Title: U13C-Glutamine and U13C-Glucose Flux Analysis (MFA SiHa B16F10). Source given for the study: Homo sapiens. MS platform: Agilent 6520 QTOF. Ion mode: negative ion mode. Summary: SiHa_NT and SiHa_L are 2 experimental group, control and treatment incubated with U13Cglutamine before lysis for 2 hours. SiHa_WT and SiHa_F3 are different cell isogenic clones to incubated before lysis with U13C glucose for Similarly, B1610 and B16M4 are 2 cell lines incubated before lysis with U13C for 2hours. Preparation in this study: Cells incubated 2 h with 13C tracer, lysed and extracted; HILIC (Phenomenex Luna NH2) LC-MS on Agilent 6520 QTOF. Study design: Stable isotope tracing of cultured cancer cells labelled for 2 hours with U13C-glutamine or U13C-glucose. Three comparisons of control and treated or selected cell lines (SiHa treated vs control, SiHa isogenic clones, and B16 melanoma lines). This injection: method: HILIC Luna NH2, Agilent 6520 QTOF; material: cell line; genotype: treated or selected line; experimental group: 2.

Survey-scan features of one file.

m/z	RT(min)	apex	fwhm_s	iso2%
912.568	29.41	9.4e2	22	-
911.564	29.46	1.1e3	20	-
211.078	29.49	2.2e3	90	-
465.170	29.51	1.4e3	5	-
747.545	29.57	1.5e3	13	-
194.933	29.61	2.4e3	11	-
753.560	29.61	1.0e3	58	-
249.032	29.64	1.4e3	17	-
750.540	29.66	1.5e3	24	-
748.542	29.66	1.3e3	12	-
177.037	29.67	1.6e3	17	-
447.273	29.67	9.6e2	6	-
872.686	29.69	9.6e2	37	-
268.150	29.71	9.4e2	7	-
824.591	29.71	9.4e2	17	-
253.020	29.74	1.7e3	33	-
519.109	29.74	1.1e3	13	-
199.170	29.76	9.7e2	30	-
270.883	29.76	9.4e2	28	-
194.935	29.77	2.8e3	32	-
137.936	29.77	9.8e2	53	-
416.263	29.77	9.4e2	19	-
247.045	29.81	2.4e3	92	-
306.075	29.81	1.3e3	49	-
138.937	29.81	1.0e3	48	-
233.044	29.82	1.8e3	11	-
272.105	29.86	1.0e3	15	-
748.554	29.86	1.0e3	31	-
326.030	29.86	9.5e2	24	-
447.266	29.89	1.1e3	11	-
120.037	29.91	1.2e3	51	-
398.860	29.92	1.6e3	8	-
863.564	29.96	2.1e3	23	33
338.896	29.96	1.7e3	78	-
412.824	29.96	1.5e3	55	-
195.033	29.97	1.2e3	48	-
996.497	29.99	1.8e3	89	-
120.034	29.99	1.2e3	8	-
177.041	30.01	2.0e3	53	-
417.073	30.01	1.5e3	82	-
356.994	30.01	1.4e3	262	-
746.559	30.04	3.2e3	100	-
789.547	30.04	1.3e3	44	-
398.863	30.05	1.7e3	96	-
196.992	30.05	9.4e2	17	-
361.185	30.07	1.0e3	29	-
285.048	30.09	1.8e3	11	-
249.033	30.11	1.8e3	13	-
186.973	30.11	1.4e3	224	-
875.672	30.11	1.0e3	33	-
234.922	30.12	1.8e3	46	-
192.070	30.12	1.3e3	155	-
870.621	30.12	1.2e3	63	-
291.100	30.12	9.7e2	27	-
258.921	30.14	2.7e3	155	-
173.076	30.14	9.9e2	31	-
824.594	30.14	9.8e2	81	-
235.181	30.15	1.6e3	45	-
832.286	30.15	1.2e3	40	-
793.309	30.17	3.3e3	64	-
210.928	30.17	2.8e3	17	-
918.520	30.17	2.1e3	80	-
132.936	30.17	9.9e2	58	-
829.285	30.20	3.2e3	43	-
412.820	30.20	1.3e3	8	-
771.575	30.20	1.2e3	61	-
193.055	30.22	2.0e3	175	-
831.284	30.24	2.5e3	39	-
234.924	30.25	1.9e3	28	-
294.889	30.25	1.0e3	51	-
209.067	30.25	9.4e2	10	-
442.137	30.27	1.1e3	41	-
176.928	30.27	9.4e2	34	-
823.592	30.29	2.2e3	135	-
770.569	30.29	2.0e3	99	-
818.585	30.30	1.0e3	111	-
830.286	30.32	2.1e3	45	-
761.581	30.35	1.3e3	25	-
327.025	30.37	1.0e3	43	-
249.030	30.42	1.8e3	24	-
289.059	30.44	2.4e3	77	-
845.628	30.44	1.9e3	71	-
267.146	30.44	1.0e3	11	-
334.143	30.45	1.1e3	38	-
763.567	30.45	1.1e3	22	-
748.555	30.45	1.0e3	25	-
997.500	30.49	1.1e3	93	-
727.571	30.52	1.1e3	33	-
820.599	30.54	3.1e3	164	-
844.606	30.55	3.0e3	80	-
463.319	30.55	9.8e2	10	-
195.034	30.57	1.1e3	36	-
304.058	30.59	1.2e3	16	-
779.580	30.59	1.0e3	17	-
364.887	30.59	9.3e2	15	-
267.148	30.62	1.0e3	21	-
253.022	30.64	1.5e3	13	-
779.573	30.64	1.0e3	18	-
194.935	30.65	2.3e3	22	-
821.603	30.72	1.9e3	152	-
635.208	30.72	1.4e3	52	-
519.109	30.74	1.4e3	142	-
272.102	30.74	1.0e3	37	-
439.113	30.75	1.2e3	70	-
435.082	30.77	2.9e3	4	-
326.032	30.77	2.3e3	7	-
327.027	30.77	1.2e3	139	-
872.686	30.80	2.2e3	135	-
599.233	30.82	1.5e3	74	-
637.209	30.82	9.3e2	24	-
397.864	30.84	1.8e3	152	-
285.047	30.84	1.6e3	33	-
212.077	30.84	1.0e3	28	-
345.085	30.85	1.0e3	16	-
463.319	30.85	1.0e3	10	-
778.573	30.87	2.3e3	119	-
748.548	30.89	1.2e3	37	-
194.936	30.92	2.3e3	67	-
726.578	30.92	2.2e3	124	-
235.180	30.94	1.6e3	32	-
264.006	30.94	1.0e3	24	-
249.029	30.95	1.7e3	15	-
875.671	30.95	1.2e3	87	-
465.145	30.97	1.4e3	12	-
234.922	30.99	1.4e3	10	-
291.099	30.99	1.1e3	7	-
274.880	30.99	1.0e3	39	-
176.930	31.00	1.3e3	9	-
209.067	31.05	1.4e3	139	-
874.669	31.07	2.1e3	122	-
442.135	31.07	1.4e3	47	-
249.032	31.09	2.1e3	65	-
253.018	31.10	1.9e3	56	-
463.326	31.10	9.7e2	16	-
270.882	31.10	9.3e2	42	-
211.078	31.12	2.2e3	167	-
845.653	31.12	1.5e3	22	-
851.616	31.12	1.5e3	17	-
412.824	31.14	1.1e3	35	-
177.041	31.15	2.0e3	186	-
293.890	31.15	1.1e3	37	-
326.031	31.19	1.3e3	14	-
727.571	31.19	1.2e3	60	-
520.110	31.19	9.4e2	21	-
134.971	31.19	9.3e2	14	-
275.107	31.20	1.7e3	15	-
465.154	31.20	1.6e3	23	-
851.623	31.22	1.8e3	40	-
174.061	31.22	1.4e3	10	-
435.083	31.22	9.8e2	39	-
261.057	31.24	1.2e3	49	-
849.617	31.25	3.1e3	120	-
463.320	31.25	9.7e2	22	-
253.020	31.27	1.9e3	11	-
209.934	31.27	9.7e2	27	-
397.867	31.29	1.6e3	9	-
779.577	31.30	1.2e3	78	-
389.308	31.32	1.1e3	28	-
272.102	31.32	1.1e3	111	-
412.823	31.32	1.0e3	52	-
294.888	31.32	9.3e2	80	-
253.018	31.35	1.5e3	10	-
306.073	31.37	1.0e3	18	-
519.114	31.39	1.2e3	8	-
233.046	31.40	2.2e3	142	-
851.619	31.40	1.6e3	64	-
289.059	31.42	2.4e3	105	-
275.105	31.44	1.6e3	9	-
290.061	31.47	9.7e2	45	-
120.038	31.49	1.6e3	54	-
746.530	31.52	1.2e3	21	-
264.009	31.52	9.5e2	30	-
338.896	31.54	1.5e3	71	-
852.621	31.59	1.1e3	75	-
325.029	31.62	2.2e3	165	-
395.866	31.64	1.3e3	18	-
845.664	31.65	1.4e3	47	-
389.310	31.67	1.4e3	16	-
171.138	31.67	1.1e3	69	-
285.046	31.70	1.7e3	99	-
211.076	31.70	1.6e3	15	-
850.621	31.72	1.8e3	126	-
519.103	31.72	1.4e3	12	-
456.827	31.72	1.4e3	9	-
132.936	31.72	9.5e2	36	-
332.269	31.74	1.3e3	116	-
436.966	31.74	1.1e3	8	-
318.147	31.75	1.4e3	44	-
193.053	31.77	2.0e3	15	-
255.235	31.82	2.1e3	9	-
465.158	31.85	1.5e3	10	-
968.000	31.85	1.2e3	201	-
435.082	31.85	9.9e2	24	-
286.104	31.85	9.6e2	37	-
722.512	31.87	1.9e3	29	-
141.016	31.87	1.0e3	132	-
176.929	31.87	9.8e2	119	-
882.596	31.87	9.4e2	56	-
407.158	31.89	9.8e2	74	-
234.922	31.90	1.7e3	163	-
